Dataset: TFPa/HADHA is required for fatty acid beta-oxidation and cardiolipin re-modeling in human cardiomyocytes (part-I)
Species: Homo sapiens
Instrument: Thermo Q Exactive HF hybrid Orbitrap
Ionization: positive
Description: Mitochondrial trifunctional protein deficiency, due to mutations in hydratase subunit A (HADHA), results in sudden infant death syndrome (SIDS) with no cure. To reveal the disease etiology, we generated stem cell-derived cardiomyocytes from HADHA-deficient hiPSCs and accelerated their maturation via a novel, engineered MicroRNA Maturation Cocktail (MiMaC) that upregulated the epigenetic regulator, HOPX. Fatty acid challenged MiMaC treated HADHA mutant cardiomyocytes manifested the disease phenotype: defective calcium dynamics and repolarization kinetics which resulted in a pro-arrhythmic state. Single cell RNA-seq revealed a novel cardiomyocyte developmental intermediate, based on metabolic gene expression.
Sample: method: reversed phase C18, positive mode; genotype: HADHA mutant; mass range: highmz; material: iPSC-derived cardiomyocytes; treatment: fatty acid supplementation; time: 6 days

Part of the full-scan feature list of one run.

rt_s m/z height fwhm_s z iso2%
297 1522.6044 2.1e5 4 - -
297 1909.3687 2.0e5 4 - -
297 1955.3958 2.0e5 5 2 -
297 1237.7798 1.9e5 3 1 -
297 1916.3800 1.8e5 3 2 -
297 1511.1127 1.8e5 4 - -
297 1536.6118 1.5e5 2 - -
297 1926.3862 2.7e5 4 - -
297 1561.0820 2.6e5 3 - -
297 1926.8797 2.6e5 6 1 86
297 1919.8991 2.2e5 4 1 78
297 1633.1227 2.0e5 4 - -
297 1937.3787 1.9e5 5 - -
297 1923.3915 1.8e5 3 2 -
297 1971.3856 1.8e5 5 - -
297 1602.0883 1.8e5 4 1 -
298 1930.3913 3.6e5 4 1 -
298 1951.3758 2.3e5 5 1 -
298 1945.3804 2.1e5 6 - -
298 1547.6040 2.0e5 6 - -
298 1933.8840 1.9e5 5 1 -
298 1968.8927 1.9e5 5 - -
298 1962.3821 1.8e5 5 - -
298 1912.3776 1.8e5 3 2 -
298 1966.8869 1.8e5 5 - -
298 1975.3747 1.7e5 10 1 -
298 1909.8976 1.6e5 4 - -
298 1599.5911 1.4e5 2 1 -
298 1542.5925 2.1e5 5 - -
298 1203.8270 1.2e5 4 - -
299 1555.6065 3.1e5 5 1 -
299 1627.1002 3.0e5 4 - -
299 1957.9130 2.2e5 4 - -
299 1488.0386 2.1e5 3 1 -
299 1934.3815 1.7e5 4 - -
299 1929.3531 1.7e5 4 - -
299 1615.6131 1.5e5 4 - -
299 1994.8608 1.5e5 6 - -
299 1608.1097 1.5e5 6 - -
299 1666.0895 1.0e5 4 - -
